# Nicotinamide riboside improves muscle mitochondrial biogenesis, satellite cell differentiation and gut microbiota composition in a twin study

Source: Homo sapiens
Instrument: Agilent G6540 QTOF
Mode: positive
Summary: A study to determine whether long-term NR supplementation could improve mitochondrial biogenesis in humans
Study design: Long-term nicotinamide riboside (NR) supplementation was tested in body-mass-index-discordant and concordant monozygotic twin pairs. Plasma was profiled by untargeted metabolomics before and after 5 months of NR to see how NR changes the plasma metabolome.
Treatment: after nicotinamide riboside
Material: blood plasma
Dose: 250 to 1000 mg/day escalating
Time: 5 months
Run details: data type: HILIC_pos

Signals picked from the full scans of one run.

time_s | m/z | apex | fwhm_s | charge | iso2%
200 | 1470.303 | 9.4e2 | 6 | 1 | 36
200 | 635.414 | 8.6e2 | 4 | - | -
200 | 882.575 | 7.7e2 | 7 | - | -
200 | 1173.440 | 7.4e2 | 6 | - | -
200 | 1509.283 | 5.9e2 | 5 | 1 | 75
200 | 1594.249 | 5.6e2 | 6 | - | -
200 | 561.374 | 5.5e2 | 9 | - | -
200 | 548.362 | 5.4e2 | 9 | - | -
200 | 679.441 | 4.6e2 | 5 | - | -
200 | 460.769 | 2.3e3 | 7 | - | -
200 | 1047.499 | 1.1e3 | 6 | - | -
200 | 517.351 | 8.7e2 | 7 | 1 | -
200 | 1005.521 | 7.9e2 | 6 | - | -
200 | 577.372 | 7.8e2 | 6 | - | -
200 | 462.768 | 6.6e2 | 5 | - | -
200 | 1304.380 | 5.8e2 | 4 | - | -
200 | 1260.403 | 4.3e2 | 4 | - | -
201 | 459.307 | 2.0e3 | 9 | 1 | 14
201 | 1384.342 | 1.6e3 | 6 | - | -
201 | 546.730 | 1.2e3 | 7 | - | -
201 | 385.272 | 1.2e3 | 9 | - | -
201 | 489.318 | 1.1e3 | 10 | - | -
201 | 376.807 | 1.1e3 | 6 | - | -
201 | 1174.440 | 9.8e2 | 6 | 1 | 41
201 | 533.344 | 8.1e2 | 9 | - | -
201 | 1007.517 | 5.7e2 | 6 | - | -
201 | 1341.367 | 4.0e2 | 6 | - | -
202 | 445.293 | 1.3e3 | 8 | - | -
202 | 547.361 | 1.3e3 | 9 | - | -
202 | 1134.459 | 1.1e3 | 6 | - | -
202 | 401.266 | 1.0e3 | 8 | - | -
202 | 416.286 | 9.3e2 | 7 | - | -
202 | 294.843 | 9.2e2 | 6 | - | -
202 | 1466.305 | 8.9e2 | 6 | - | -
202 | 1301.379 | 8.0e2 | 6 | - | -
202 | 1469.303 | 7.5e2 | 4 | - | -
202 | 921.556 | 7.3e2 | 6 | - | -
202 | 1426.323 | 7.2e2 | 5 | - | -
202 | 1088.477 | 4.9e2 | 6 | - | -
202 | 1551.270 | 4.8e2 | 6 | - | -
202 | 1219.421 | 4.2e2 | 6 | - | -
202 | 1344.358 | 4.0e2 | 5 | - | -
202 | 371.256 | 1.5e3 | 9 | - | -
202 | 473.324 | 1.1e3 | 7 | 1 | -
202 | 591.387 | 1.0e3 | 9 | 1 | -
203 | 80.993 | 1.5e3 | 8 | - | -
203 | 196.074 | 1.5e3 | 3 | - | -
203 | 429.298 | 1.2e3 | 9 | 1 | -
203 | 280.820 | 2.2e3 | 4 | - | -
203 | 466.293 | 6.9e2 | 4 | - | -
203 | 266.222 | 4.5e2 | 7 | - | -
204 | 130.159 | 1.7e3 | 7 | - | -
204 | 198.128 | 1.5e3 | 5 | - | -
204 | 672.527 | 5.0e2 | 5 | - | -
204 | 644.491 | 4.3e2 | 4 | - | -
204 | 195.184 | 4.1e2 | 5 | - | -
205 | 158.118 | 1.7e3 | 5 | - | -
205 | 922.362 | 1.2e3 | 4 | - | -
205 | 903.426 | 9.2e2 | 4 | - | -
205 | 899.432 | 8.1e2 | 4 | - | -
205 | 227.174 | 5.9e2 | 4 | - | -
205 | 1307.796 | 5.3e2 | 2 | - | -
205 | 364.340 | 5.1e2 | 6 | - | -
205 | 203.065 | 4.7e2 | 5 | - | -
205 | 376.298 | 2.3e3 | 4 | - | -
205 | 1010.073 | 2.2e3 | 3 | - | -
205 | 1006.078 | 1.9e3 | 3 | - | -
205 | 125.107 | 1.7e3 | 4 | - | -
205 | 861.569 | 1.5e3 | 2 | - | -
205 | 838.642 | 1.5e3 | 2 | - | -
205 | 836.645 | 1.5e3 | 2 | - | -
205 | 815.718 | 1.5e3 | 2 | - | -
205 | 819.710 | 1.4e3 | 2 | - | -
205 | 1012.072 | 1.2e3 | 3 | - | -
205 | 636.414 | 1.1e3 | 6 | - | -
205 | 284.295 | 1.0e3 | 5 | - | -
205 | 350.327 | 1.0e3 | 5 | - | -
205 | 985.148 | 8.6e2 | 4 | - | -
205 | 571.462 | 8.6e2 | 5 | - | -
205 | 945.288 | 8.5e2 | 4 | - | -
205 | 782.284 | 8.5e2 | 3 | - | -
205 | 989.145 | 8.1e2 | 3 | - | -
205 | 966.216 | 7.3e2 | 4 | - | -
205 | 964.220 | 7.3e2 | 4 | - | -
205 | 821.710 | 6.9e2 | 2 | - | -
205 | 926.357 | 6.4e2 | 4 | - | -
205 | 813.720 | 6.1e2 | 2 | - | -
205 | 1002.088 | 5.8e2 | 4 | - | -
205 | 664.455 | 5.2e2 | 3 | - | -
205 | 991.140 | 4.8e2 | 3 | - | -
205 | 858.211 | 4.7e2 | 2 | - | -
205 | 970.213 | 4.6e2 | 4 | - | -
205 | 941.293 | 4.5e2 | 4 | - | -
205 | 1305.800 | 4.4e2 | 2 | - | -
205 | 949.279 | 4.1e2 | 3 | - | -
206 | 1008.075 | 2.3e3 | 3 | - | -
206 | 188.826 | 2.3e3 | 5 | - | -
206 | 560.484 | 1.5e3 | 5 | - | -
206 | 1004.081 | 1.4e3 | 3 | - | -
206 | 712.344 | 1.2e3 | 3 | - | -
206 | 562.482 | 1.2e3 | 4 | - | -
206 | 408.368 | 1.1e3 | 6 | - | -
206 | 710.346 | 1.1e3 | 4 | - | -
206 | 225.034 | 1.1e3 | 4 | - | -
206 | 116.891 | 1.1e3 | 4 | - | -
206 | 634.418 | 1.0e3 | 5 | - | -
206 | 55.989 | 1.0e3 | 3 | - | -
206 | 708.351 | 9.5e2 | 4 | - | -
206 | 784.281 | 9.5e2 | 4 | - | -
206 | 987.147 | 9.4e2 | 4 | - | -
206 | 151.095 | 8.4e2 | 4 | - | -
206 | 798.781 | 8.2e2 | 4 | - | -
206 | 166.086 | 8.2e2 | 5 | - | -
206 | 482.559 | 7.9e2 | 6 | - | -
206 | 786.277 | 6.9e2 | 4 | - | -
206 | 632.422 | 6.7e2 | 5 | - | -
206 | 490.548 | 6.4e2 | 7 | - | -
206 | 947.284 | 6.3e2 | 4 | - | -
206 | 168.069 | 5.4e2 | 5 | - | -
206 | 91.966 | 5.3e2 | 2 | - | -
206 | 181.132 | 4.2e2 | 3 | - | -
206 | 334.694 | 2.0e3 | 6 | - | -
206 | 264.755 | 1.8e3 | 15 | - | -
206 | 486.552 | 1.7e3 | 6 | - | -
206 | 484.555 | 1.6e3 | 12 | - | -
206 | 410.623 | 1.4e3 | 13 | - | -
206 | 558.489 | 1.1e3 | 5 | - | -
206 | 488.550 | 9.8e2 | 12 | - | -
206 | 414.618 | 7.2e2 | 14 | - | -
206 | 199.063 | 7.1e2 | 2 | - | -
206 | 968.212 | 5.9e2 | 4 | - | -
206 | 556.489 | 5.7e2 | 3 | - | -
206 | 564.481 | 4.7e2 | 7 | - | -
206 | 714.339 | 4.6e2 | 6 | - | -
206 | 266.752 | 4.5e2 | 16 | - | -
206 | 688.521 | 4.0e2 | 12 | - | -
207 | 338.688 | 1.9e3 | 16 | - | -
207 | 412.620 | 1.3e3 | 6 | - | -
207 | 190.823 | 6.0e2 | 16 | - | -
207 | 384.345 | 5.4e2 | 4 | - | -
207 | 191.056 | 5.1e2 | 6 | - | -
207 | 364.141 | 4.9e2 | 6 | - | -
207 | 638.410 | 4.4e2 | 6 | - | -
208 | 408.627 | 8.3e2 | 14 | - | -
208 | 227.032 | 4.2e2 | 10 | - | -
209 | 71.037 | 5.7e2 | 8 | - | -
211 | 260.072 | 6.7e2 | 8 | - | -
211 | 191.071 | 4.4e2 | 6 | - | -
212 | 145.097 | 9.2e2 | 4 | - | -
212 | 636.414 | 7.5e2 | 9 | - | -
212 | 435.177 | 6.3e2 | 14 | - | -
213 | 189.058 | 9.5e2 | 7 | - | -
213 | 142.086 | 6.4e2 | 6 | - | -
213 | 985.141 | 5.4e2 | 2 | - | -
213 | 337.326 | 4.4e2 | 8 | - | -
213 | 620.439 | 4.2e2 | 11 | - | -
213 | 195.149 | 4.1e2 | 10 | - | -
213 | 244.191 | 1.2e3 | 12 | - | -
213 | 276.196 | 1.1e3 | 10 | - | -
213 | 1008.074 | 9.7e2 | 7 | - | -
213 | 1010.072 | 8.0e2 | 7 | - | -
213 | 994.093 | 7.3e2 | 10 | - | -
213 | 664.454 | 7.3e2 | 4 | - | -
213 | 472.578 | 7.1e2 | 10 | - | -
213 | 497.341 | 7.0e2 | 11 | - | -
213 | 377.300 | 6.0e2 | 2 | - | -
213 | 301.118 | 5.8e2 | 5 | - | -
213 | 1012.069 | 5.0e2 | 7 | - | -
213 | 490.545 | 4.8e2 | 5 | - | -
213 | 759.570 | 4.8e2 | 10 | - | -
213 | 435.181 | 4.4e2 | 9 | - | -
213 | 277.198 | 4.2e2 | 2 | - | -
214 | 520.339 | 1.0e3 | 9 | - | -
214 | 992.100 | 8.8e2 | 8 | - | -
214 | 616.452 | 7.4e2 | 6 | - | -
214 | 271.973 | 7.3e2 | 4 | - | -
214 | 184.046 | 7.1e2 | 7 | - | -
214 | 364.143 | 6.5e2 | 9 | - | -
214 | 266.104 | 5.6e2 | 3 | - | -
214 | 334.308 | 5.5e2 | 10 | - | -
214 | 594.161 | 5.3e2 | 7 | - | -
214 | 966.215 | 5.2e2 | 6 | - | -
214 | 542.511 | 4.8e2 | 17 | - | -
214 | 349.948 | 4.8e2 | 4 | - | -
214 | 469.395 | 4.5e2 | 13 | - | -
214 | 786.199 | 3.8e2 | 6 | - | -
214 | 285.006 | 2.2e3 | 5 | - | -
214 | 408.368 | 2.2e3 | 66 | - | -
214 | 1006.077 | 1.1e3 | 5 | - | -
214 | 320.964 | 7.8e2 | 4 | - | -
214 | 340.686 | 7.7e2 | 17 | - | -
214 | 269.976 | 7.2e2 | 7 | - | -
214 | 708.351 | 6.2e2 | 6 | - | -
214 | 1004.078 | 5.7e2 | 7 | - | -
214 | 111.091 | 4.5e2 | 12 | - | -
214 | 365.343 | 4.3e2 | 10 | - | -
215 | 337.143 | 2.0e3 | 8 | 1 | -
215 | 312.157 | 1.5e3 | 8 | - | -
215 | 316.321 | 8.8e2 | 6 | - | -
215 | 322.962 | 7.5e2 | 4 | - | -
215 | 187.073 | 7.4e2 | 5 | - | -
215 | 504.208 | 7.1e2 | 5 | - | -
215 | 615.087 | 6.3e2 | 9 | - | -
215 | 275.735 | 5.4e2 | 10 | - | -
215 | 200.127 | 5.2e2 | 3 | - | -
215 | 181.133 | 5.2e2 | 4 | - | -
215 | 302.122 | 4.7e2 | 6 | - | -
215 | 378.321 | 4.7e2 | 10 | - | -
215 | 370.878 | 4.5e2 | 3 | - | -
215 | 1014.067 | 4.4e2 | 4 | - | -
215 | 964.219 | 4.4e2 | 5 | - | -
215 | 585.473 | 4.3e2 | 5 | - | -
215 | 199.178 | 4.3e2 | 17 | - | -
215 | 786.279 | 3.9e2 | 6 | - | -
216 | 336.323 | 1.8e3 | 9 | - | -
216 | 663.453 | 1.8e3 | 19 | 1 | -
216 | 366.373 | 1.2e3 | 7 | - | -
216 | 408.179 | 1.1e3 | 8 | - | -
216 | 312.326 | 1.0e3 | 13 | - | -
216 | 246.783 | 8.2e2 | 16 | - | -
216 | 497.421 | 7.5e2 | 6 | - | -
216 | 990.100 | 7.3e2 | 7 | - | -
216 | 758.568 | 7.1e2 | 13 | - | -
216 | 819.709 | 6.3e2 | 18 | - | -
216 | 522.353 | 5.9e2 | 22 | - | -
216 | 262.253 | 5.6e2 | 10 | - | -
216 | 297.243 | 4.9e2 | 8 | - | -
216 | 565.571 | 4.8e2 | 3 | - | -
216 | 308.116 | 4.8e2 | 10 | - | -
216 | 836.644 | 4.5e2 | 10 | - | -
216 | 280.120 | 3.9e2 | 3 | - | -
216 | 101.060 | 3.8e2 | 4 | - | -
216 | 796.784 | 9.3e2 | 12 | - | -
216 | 258.101 | 8.4e2 | 6 | - | -
216 | 351.330 | 6.5e2 | 6 | - | -
216 | 547.400 | 5.2e2 | 13 | - | -
216 | 525.133 | 5.2e2 | 4 | - | -
216 | 821.708 | 5.2e2 | 12 | - | -
217 | 496.339 | 2.2e3 | 12 | - | -
217 | 212.143 | 1.1e3 | 17 | - | -
217 | 322.713 | 9.1e2 | 12 | - | -
217 | 394.649 | 7.4e2 | 12 | - | -
217 | 675.675 | 7.2e2 | 9 | 1 | -
217 | 244.787 | 7.2e2 | 24 | - | -
217 | 796.777 | 6.3e2 | 6 | - | -
217 | 396.647 | 5.6e2 | 18 | - | -
217 | 988.101 | 5.2e2 | 9 | - | -
217 | 760.580 | 5.2e2 | 10 | - | -
217 | 547.394 | 5.1e2 | 12 | - | -
217 | 219.070 | 4.8e2 | 7 | - | -
217 | 548.505 | 4.3e2 | 7 | - | -
217 | 974.129 | 4.1e2 | 9 | - | -
217 | 255.204 | 4.0e2 | 6 | - | -
217 | 290.286 | 3.8e2 | 9 | - | -
217 | 506.215 | 3.8e2 | 4 | - | -
217 | 376.297 | 1.9e3 | 11 | - | -
217 | 409.372 | 9.2e2 | 17 | - | -
217 | 166.086 | 8.9e2 | 5 | - | -
217 | 470.576 | 8.1e2 | 15 | - | -
217 | 213.196 | 6.4e2 | 8 | - | -
217 | 524.370 | 6.2e2 | 14 | - | -
217 | 842.636 | 4.6e2 | 18 | - | -
217 | 692.375 | 4.1e2 | 9 | - | -
218 | 266.106 | 6.7e2 | 3 | - | -
218 | 346.133 | 6.6e2 | 13 | - | -
218 | 369.382 | 4.4e2 | 10 | - | -
219 | 196.023 | 1.8e3 | 10 | - | -
219 | 122.081 | 1.2e3 | 6 | - | -
219 | 203.064 | 7.9e2 | 15 | - | -
219 | 318.720 | 6.9e2 | 15 | - | -
219 | 702.535 | 5.6e2 | 79 | - | -
219 | 170.855 | 4.8e2 | 24 | - | -
219 | 109.075 | 4.5e2 | 9 | - | -
219 | 710.207 | 4.0e2 | 12 | - | -
219 | 782.568 | 4.0e2 | 13 | - | -
219 | 377.326 | 1.1e3 | 48 | - | -
219 | 226.179 | 8.4e2 | 9 | - | -
219 | 239.149 | 8.4e2 | 49 | - | -
219 | 114.065 | 7.9e2 | 15 | - | -
219 | 378.326 | 6.4e2 | 4 | - | -
219 | 243.134 | 5.3e2 | 9 | - | -
219 | 183.112 | 5.1e2 | 7 | - | -
219 | 346.072 | 5.0e2 | 7 | - | -
219 | 688.516 | 4.9e2 | 17 | - | -
220 | 375.098 | 1.2e3 | 10 | - | -
220 | 644.498 | 5.6e2 | 12 | - | -
220 | 277.049 | 4.4e2 | 5 | - | -
220 | 142.097 | 4.1e2 | 11 | - | -
220 | 800.775 | 3.8e2 | 4 | - | -
220 | 308.295 | 1.4e3 | 49 | - | -
220 | 540.446 | 1.4e3 | 50 | - | -
220 | 336.317 | 1.0e3 | 9 | - | -
220 | 320.717 | 8.5e2 | 18 | - | -
220 | 168.123 | 8.3e2 | 6 | - | -
220 | 453.398 | 8.3e2 | 43 | - | -
220 | 322.286 | 6.4e2 | 12 | - | -
220 | 279.031 | 5.4e2 | 10 | - | -
220 | 381.340 | 5.2e2 | 9 | - | -
220 | 396.643 | 4.6e2 | 4 | - | -
220 | 452.605 | 4.1e2 | 5 | - | -
220 | 435.321 | 4.0e2 | 9 | - | -
221 | 496.421 | 2.1e3 | 45 | - | -
221 | 584.473 | 1.1e3 | 61 | - | -
221 | 162.059 | 9.8e2 | 6 | - | -
221 | 282.280 | 6.9e2 | 8 | - | -
221 | 472.572 | 5.1e2 | 6 | - | -
221 | 171.150 | 4.7e2 | 10 | - | -
222 | 243.287 | 8.9e2 | 13 | - | -
222 | 222.113 | 5.5e2 | 12 | - | -
222 | 235.091 | 5.5e2 | 4 | - | -
222 | 170.080 | 4.7e2 | 7 | - | -
222 | 459.309 | 4.3e2 | 6 | - | -
222 | 227.172 | 1.1e3 | 10 | - | -
222 | 428.334 | 8.2e2 | 14 | - | -
222 | 350.112 | 7.2e2 | 13 | - | -
222 | 358.091 | 5.3e2 | 15 | - | -
222 | 145.032 | 4.6e2 | 7 | - | -
222 | 665.456 | 4.5e2 | 8 | - | -
222 | 214.179 | 4.2e2 | 4 | - | -
223 | 425.366 | 8.5e2 | 29 | - | -
223 | 468.581 | 8.4e2 | 14 | - | -
223 | 428.386 | 7.0e2 | 7 | - | -
223 | 103.050 | 6.9e2 | 7 | - | -
223 | 141.102 | 6.9e2 | 4 | - | -
223 | 114.091 | 6.6e2 | 7 | - | -
223 | 122.052 | 6.4e2 | 4 | - | -
223 | 402.097 | 6.4e2 | 13 | - | -
223 | 288.228 | 6.3e2 | 9 | - | -
223 | 305.045 | 5.6e2 | 7 | - | -
223 | 272.234 | 4.9e2 | 16 | - | -
223 | 312.161 | 4.8e2 | 12 | - | -
223 | 304.059 | 4.6e2 | 4 | - | -
223 | 324.712 | 4.2e2 | 7 | - | -
224 | 452.394 | 2.1e3 | 68 | - | -
224 | 570.457 | 2.1e3 | 61 | 1 | -
224 | 131.118 | 1.8e3 | 7 | - | -
224 | 136.112 | 1.1e3 | 24 | - | -
224 | 746.562 | 4.1e2 | 16 | - | -
224 | 512.415 | 1.8e3 | 70 | 1 | -
224 | 707.490 | 8.1e2 | 16 | 1 | -
224 | 645.495 | 4.7e2 | 13 | - | -
224 | 281.090 | 3.9e2 | 6 | - | -
225 | 286.129 | 1.7e3 | 6 | - | -
225 | 226.159 | 1.3e3 | 24 | - | -
225 | 469.393 | 8.4e2 | 31 | - | -
225 | 246.786 | 7.4e2 | 17 | - | -
225 | 195.185 | 4.9e2 | 18 | - | -
225 | 585.356 | 3.8e2 | 9 | - | -
225 | 614.483 | 1.8e3 | 24 | - | -
225 | 164.074 | 6.8e2 | 7 | - | -
226 | 284.295 | 2.2e3 | 46 | - | -
226 | 381.343 | 5.8e2 | 12 | - | -
226 | 147.048 | 5.3e2 | 3 | - | -
226 | 168.123 | 5.2e2 | 7 | - | -
226 | 162.128 | 5.0e2 | 6 | - | -
226 | 322.282 | 4.6e2 | 6 | - | -
227 | 243.136 | 5.4e2 | 7 | - | -
227 | 398.374 | 4.1e2 | 9 | - | -
227 | 260.762 | 9.2e2 | 5 | - | -
227 | 557.445 | 6.1e2 | 36 | - | -
227 | 155.117 | 6.1e2 | 4 | - | -
227 | 199.129 | 5.6e2 | 15 | - | -
227 | 174.125 | 5.5e2 | 9 | - | -
227 | 181.133 | 5.1e2 | 11 | - | -
227 | 422.348 | 4.4e2 | 20 | - | -
228 | 228.196 | 1.7e3 | 20 | 1 | -
228 | 242.223 | 7.9e2 | 9 | - | -
228 | 276.196 | 7.0e2 | 5 | - | -
228 | 708.501 | 4.4e2 | 13 | - | -
228 | 439.382 | 1.4e3 | 46 | - | -
229 | 363.314 | 7.0e2 | 7 | - | -
229 | 172.098 | 6.7e2 | 6 | - | -
230 | 556.442 | 1.5e3 | 51 | - | -
230 | 285.299 | 7.8e2 | 9 | - | -
230 | 123.054 | 4.1e2 | 4 | - | -
230 | 615.486 | 6.9e2 | 26 | - | -
230 | 237.234 | 6.8e2 | 23 | - | -
231 | 336.310 | 9.2e2 | 10 | - | -
231 | 702.541 | 4.9e2 | 6 | - | -
231 | 585.476 | 4.6e2 | 9 | - | -
231 | 166.084 | 1.5e3 | 6 | - | -
231 | 230.187 | 7.6e2 | 6 | - | -
231 | 325.152 | 7.1e2 | 5 | - | -
231 | 322.286 | 6.9e2 | 23 | - | -
231 | 378.325 | 5.9e2 | 21 | 1 | -
231 | 396.355 | 4.8e2 | 18 | - | -
231 | 601.472 | 3.9e2 | 15 | - | -
232 | 128.071 | 7.9e2 | 6 | - | -
232 | 349.293 | 4.2e2 | 7 | - | -
233 | 175.108 | 1.6e3 | 12 | - | -
233 | 113.107 | 6.6e2 | 9 | - | -
233 | 111.092 | 4.5e2 | 8 | - | -
233 | 659.510 | 4.3e2 | 12 | - | -
233 | 600.468 | 1.2e3 | 36 | - | -
233 | 464.191 | 4.5e2 | 10 | - | -
234 | 483.408 | 1.3e3 | 56 | - | -
234 | 212.145 | 1.1e3 | 20 | - | -
234 | 381.337 | 4.9e2 | 7 | - | -
234 | 422.305 | 4.3e2 | 2 | - | -
235 | 364.341 | 1.5e3 | 26 | 1 | -
